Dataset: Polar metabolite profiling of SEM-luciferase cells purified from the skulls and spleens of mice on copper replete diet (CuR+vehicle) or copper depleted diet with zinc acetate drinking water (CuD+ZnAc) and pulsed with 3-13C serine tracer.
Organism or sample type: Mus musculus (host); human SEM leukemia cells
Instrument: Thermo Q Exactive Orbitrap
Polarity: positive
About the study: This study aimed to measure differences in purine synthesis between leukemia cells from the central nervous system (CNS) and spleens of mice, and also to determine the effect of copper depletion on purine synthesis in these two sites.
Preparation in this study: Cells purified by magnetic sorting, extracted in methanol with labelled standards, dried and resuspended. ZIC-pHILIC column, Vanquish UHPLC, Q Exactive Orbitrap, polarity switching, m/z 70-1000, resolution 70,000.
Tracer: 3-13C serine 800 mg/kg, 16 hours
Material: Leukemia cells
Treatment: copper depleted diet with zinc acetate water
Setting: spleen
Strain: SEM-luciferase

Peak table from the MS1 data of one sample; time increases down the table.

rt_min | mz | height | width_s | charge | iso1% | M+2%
3.28 | 231.093 | 2.4e5 | 22 | - | - | -
3.28 | 180.101 | 2.1e5 | 55 | - | - | -
3.28 | 537.157 | 1.3e5 | 14 | - | - | -
3.28 | 752.374 | 1.1e5 | 7 | - | - | -
3.30 | 268.096 | 9.9e5 | 22 | - | - | -
3.30 | 186.075 | 3.3e5 | 34 | - | - | -
3.30 | 294.106 | 2.0e5 | 80 | - | - | -
3.30 | 222.145 | 1.8e5 | 25 | - | - | -
3.30 | 109.101 | 1.7e5 | 118 | - | - | -
3.30 | 428.223 | 1.7e5 | 7 | - | - | -
3.30 | 112.039 | 1.6e5 | 10 | - | - | -
3.30 | 240.191 | 1.6e5 | 30 | - | - | -
3.30 | 764.490 | 1.5e5 | 9 | - | - | -
3.30 | 844.921 | 1.5e5 | 9 | - | - | -
3.30 | 389.238 | 1.5e5 | 7 | - | - | -
3.32 | 845.411 | 4.2e5 | 52 | - | - | -
3.32 | 184.096 | 4.1e5 | 56 | - | - | -
3.32 | 283.069 | 2.0e5 | 87 | - | - | -
3.32 | 788.512 | 1.7e5 | 9 | - | - | -
3.32 | 235.003 | 1.3e5 | 8 | - | - | -
3.33 | 171.076 | 1.9e5 | 45 | - | - | -
3.35 | 370.313 | 2.2e5 | 56 | - | - | -
3.35 | 295.142 | 2.0e5 | 36 | - | - | -
3.35 | 741.492 | 1.4e5 | 7 | - | - | -
3.35 | 706.505 | 1.3e5 | 10 | - | - | -
3.35 | 446.202 | 1.2e5 | 9 | - | - | -
3.37 | 190.049 | 5.6e5 | 95 | - | - | -
3.37 | 791.935 | 5.4e5 | 8 | - | - | -
3.37 | 127.086 | 4.7e5 | 24 | - | - | -
3.37 | 394.267 | 1.8e5 | 21 | - | - | -
3.37 | 384.291 | 1.6e5 | 16 | - | - | -
3.39 | 427.049 | 4.2e5 | 42 | - | - | -
3.39 | 299.150 | 2.0e5 | 71 | - | - | -
3.39 | 220.104 | 1.5e5 | 20 | - | - | -
3.41 | 343.097 | 7.2e5 | 30 | - | - | -
3.41 | 402.983 | 1.5e5 | 30 | - | - | -
3.41 | 778.542 | 1.5e5 | 11 | - | - | -
3.43 | 232.077 | 2.8e5 | 20 | - | - | -
3.43 | 198.086 | 2.8e5 | 46 | - | - | -
3.43 | 362.141 | 1.8e5 | 57 | - | - | -
3.43 | 239.123 | 1.6e5 | 16 | - | - | -
3.43 | 90.055 | 1.6e5 | 37 | - | - | -
3.43 | 190.107 | 1.3e5 | 15 | - | - | -
3.43 | 716.489 | 1.2e5 | 7 | - | - | -
3.43 | 126.054 | 1.1e5 | 10 | - | - | -
3.43 | 832.875 | 1.0e5 | 16 | - | - | -
3.45 | 202.107 | 8.3e5 | 53 | - | - | -
3.45 | 280.153 | 2.8e5 | 63 | - | - | -
3.45 | 156.065 | 2.0e5 | 45 | - | - | -
3.45 | 380.318 | 1.7e5 | 9 | - | - | -
3.45 | 215.099 | 1.4e5 | 24 | - | - | -
3.47 | 172.060 | 6.2e5 | 16 | - | - | -
3.47 | 369.332 | 3.0e5 | 30 | - | - | -
3.47 | 90.107 | 1.7e5 | 72 | - | - | -
3.47 | 355.324 | 1.6e5 | 29 | - | - | -
3.47 | 199.143 | 1.2e5 | 18 | - | - | -
3.47 | 110.071 | 1.1e5 | 7 | - | - | -
3.49 | 191.081 | 1.8e5 | 22 | - | - | -
3.49 | 236.160 | 1.3e5 | 10 | - | - | -
3.49 | 150.127 | 1.2e5 | 22 | - | - | -
3.51 | 154.097 | 2.3e5 | 6 | - | - | -
3.51 | 338.020 | 1.5e5 | 24 | - | - | -
3.51 | 159.157 | 1.3e5 | 20 | - | - | -
3.51 | 445.309 | 1.3e5 | 8 | - | - | -
3.51 | 419.090 | 1.2e5 | 7 | - | - | -
3.51 | 359.188 | 1.1e5 | 9 | - | - | -
3.53 | 239.171 | 3.3e5 | 15 | - | - | -
3.53 | 270.053 | 3.3e5 | 31 | - | - | -
3.53 | 157.096 | 2.8e5 | 22 | - | - | -
3.53 | 692.372 | 1.3e5 | 13 | - | - | -
3.55 | 414.006 | 5.4e5 | 15 | - | - | -
3.55 | 163.147 | 1.4e5 | 17 | - | - | -
3.55 | 696.404 | 1.3e5 | 7 | - | - | -
3.56 | 229.150 | 5.5e5 | 23 | - | - | -
3.56 | 254.205 | 1.6e5 | 44 | - | - | -
3.56 | 181.089 | 1.3e5 | 7 | - | - | -
3.58 | 165.017 | 1.7e5 | 67 | - | - | -
3.58 | 238.085 | 1.3e5 | 8 | - | - | -
3.58 | 116.106 | 1.3e5 | 16 | - | - | -
3.60 | 150.112 | 9.1e5 | 25 | - | - | -
3.60 | 310.298 | 3.0e5 | 80 | - | - | -
3.60 | 648.346 | 2.2e5 | 17 | - | - | -
3.60 | 516.268 | 2.2e5 | 18 | - | - | -
3.60 | 186.148 | 1.8e5 | 29 | - | - | -
3.60 | 242.153 | 1.7e5 | 18 | - | - | -
3.60 | 472.245 | 1.5e5 | 11 | - | - | -
3.60 | 112.095 | 1.3e5 | 15 | - | - | -
3.62 | 162.075 | 3.8e5 | 25 | - | - | -
3.62 | 246.127 | 2.2e5 | 21 | - | - | -
3.62 | 210.183 | 1.9e5 | 24 | - | - | -
3.62 | 87.399 | 1.5e5 | 57 | - | - | -
3.62 | 810.025 | 1.3e5 | 13 | - | - | -
3.64 | 658.475 | 1.6e5 | 22 | - | - | -
3.64 | 152.034 | 1.4e5 | 20 | - | - | -
3.64 | 328.991 | 1.3e5 | 10 | - | - | -
3.64 | 246.164 | 1.2e5 | 14 | - | - | -
3.66 | 254.102 | 3.1e5 | 41 | - | - | -
3.66 | 384.291 | 1.8e5 | 7 | - | - | -
3.66 | 814.940 | 1.5e5 | 17 | - | - | -
3.68 | 270.095 | 4.9e5 | 196 | - | - | -
3.68 | 222.119 | 3.2e5 | 45 | - | - | -
3.68 | 166.092 | 2.2e5 | 8 | - | - | -
3.68 | 75.055 | 1.9e5 | 40 | - | - | -
3.68 | 173.132 | 1.3e5 | 20 | - | - | -
3.68 | 343.279 | 1.2e5 | 11 | - | - | -
3.68 | 174.127 | 1.2e5 | 10 | - | - | -
3.68 | 459.041 | 1.1e5 | 7 | - | - | -
3.70 | 593.996 | 1.8e5 | 24 | - | - | -
3.70 | 220.104 | 1.4e5 | 8 | - | - | -
3.70 | 210.132 | 1.2e5 | 9 | - | - | -
3.70 | 815.601 | 1.0e5 | 5 | - | - | -
3.72 | 190.085 | 3.5e5 | 29 | - | - | -
3.72 | 267.188 | 2.4e5 | 107 | - | - | -
3.72 | 95.060 | 1.3e5 | 7 | - | - | -
3.72 | 731.573 | 9.9e4 | 8 | - | - | -
3.74 | 158.117 | 2.4e5 | 26 | - | - | -
3.74 | 286.082 | 1.2e5 | 11 | - | - | -
3.76 | 144.080 | 4.3e5 | 22 | - | - | -
3.76 | 120.075 | 2.3e5 | 15 | - | - | -
3.76 | 562.024 | 2.1e5 | 24 | - | - | -
3.76 | 120.084 | 1.8e5 | 9 | - | - | -
3.76 | 226.079 | 1.4e5 | 10 | - | - | -
3.77 | 128.101 | 8.2e5 | 25 | - | - | -
3.77 | 111.081 | 6.4e5 | 24 | - | - | -
3.77 | 149.059 | 5.4e5 | 29 | - | - | -
3.77 | 207.111 | 1.8e5 | 21 | - | - | -
3.77 | 311.025 | 1.7e5 | 14 | - | - | -
3.77 | 168.090 | 1.7e5 | 21 | - | - | -
3.77 | 781.562 | 1.5e5 | 5 | - | - | -
3.77 | 171.102 | 1.4e5 | 21 | - | - | -
3.77 | 368.406 | 1.3e5 | 28 | - | - | -
3.77 | 191.142 | 1.3e5 | 38 | - | - | -
3.77 | 512.383 | 1.2e5 | 29 | - | - | -
3.79 | 269.203 | 2.8e5 | 77 | - | - | -
3.79 | 150.026 | 2.6e5 | 79 | - | - | -
3.79 | 380.945 | 2.2e5 | 53 | - | - | -
3.79 | 413.938 | 2.0e5 | 11 | - | - | -
3.79 | 271.037 | 1.8e5 | 18 | - | - | -
3.79 | 284.285 | 1.8e5 | 47 | - | - | -
3.79 | 288.207 | 1.5e5 | 21 | - | - | -
3.79 | 776.527 | 1.4e5 | 8 | - | - | -
3.79 | 90.065 | 1.1e5 | 21 | - | - | -
3.79 | 306.070 | 1.0e5 | 14 | - | - | -
3.81 | 103.054 | 7.8e5 | 28 | - | - | -
3.81 | 142.122 | 1.6e5 | 34 | - | - | -
3.81 | 122.087 | 1.5e5 | 16 | - | - | -
3.81 | 166.096 | 1.5e5 | 9 | - | - | -
3.81 | 104.107 | 1.3e5 | 18 | - | - | -
3.81 | 261.061 | 9.9e4 | 37 | - | - | -
3.83 | 454.108 | 2.2e5 | 18 | - | - | -
3.83 | 131.049 | 2.1e5 | 25 | - | - | -
3.83 | 107.049 | 2.0e5 | 17 | - | - | -
3.83 | 150.127 | 1.7e5 | 13 | - | - | -
3.83 | 114.072 | 1.6e5 | 17 | - | - | -
3.83 | 200.127 | 1.6e5 | 53 | - | - | -
3.83 | 91.054 | 1.5e5 | 40 | - | - | -
3.83 | 91.713 | 1.1e5 | 11 | - | - | -
3.83 | 178.117 | 1.1e5 | 10 | - | - | -
3.83 | 174.106 | 9.3e4 | 9 | - | - | -
3.85 | 118.065 | 1.1e6 | 31 | - | - | -
3.85 | 334.099 | 6.2e5 | 18 | - | - | -
3.85 | 166.078 | 3.3e5 | 24 | - | - | -
3.85 | 120.085 | 2.5e5 | 18 | - | - | -
3.85 | 347.092 | 1.6e5 | 21 | - | - | -
3.85 | 537.158 | 1.5e5 | 14 | - | - | -
3.85 | 174.075 | 1.3e5 | 26 | - | - | -
3.85 | 682.453 | 1.1e5 | 15 | - | - | -
3.85 | 116.143 | 8.4e4 | 13 | - | - | -
3.87 | 262.157 | 6.5e5 | 21 | - | - | -
3.87 | 152.107 | 2.0e5 | 37 | - | - | -
3.87 | 380.318 | 1.4e5 | 34 | - | - | -
3.87 | 334.296 | 1.3e5 | 37 | - | - | -
3.89 | 144.065 | 1.8e5 | 44 | - | - | -
3.91 | 158.089 | 1.8e5 | 23 | - | - | -
3.91 | 270.307 | 1.4e5 | 20 | - | - | -
3.91 | 121.077 | 1.3e5 | 26 | - | - | -
3.91 | 176.121 | 1.3e5 | 8 | - | - | -
3.93 | 122.071 | 3.6e5 | 8 | - | - | -
3.93 | 137.082 | 3.4e5 | 8 | - | - | -
3.93 | 413.946 | 3.0e5 | 21 | - | - | -
3.93 | 136.086 | 2.8e5 | 8 | - | - | -
3.93 | 282.269 | 2.2e5 | 73 | - | - | -
3.93 | 217.115 | 1.3e5 | 13 | - | - | -
3.93 | 206.101 | 1.1e5 | 14 | - | - | -
3.93 | 84.063 | 8.9e4 | 10 | - | - | -
3.95 | 98.071 | 2.7e5 | 6 | - | - | -
3.95 | 338.020 | 1.5e5 | 22 | - | - | -
3.97 | 112.086 | 5.9e5 | 6 | - | - | -
3.97 | 140.081 | 3.7e5 | 6 | - | - | -
3.97 | 126.066 | 2.1e5 | 8 | - | - | -
3.97 | 154.097 | 2.1e5 | 7 | - | - | -
3.97 | 127.086 | 1.8e5 | 8 | - | - | -
3.97 | 166.097 | 1.7e5 | 30 | - | - | -
3.97 | 85.076 | 1.6e5 | 14 | - | - | -
3.97 | 129.065 | 1.4e5 | 9 | - | - | -
3.97 | 377.307 | 1.4e5 | 23 | - | - | -
3.97 | 125.082 | 1.3e5 | 8 | - | - | -
3.97 | 311.210 | 1.0e5 | 10 | - | - | -
3.99 | 125.070 | 6.4e5 | 18 | - | - | -
3.99 | 354.988 | 2.2e5 | 17 | 3 | 63 | -
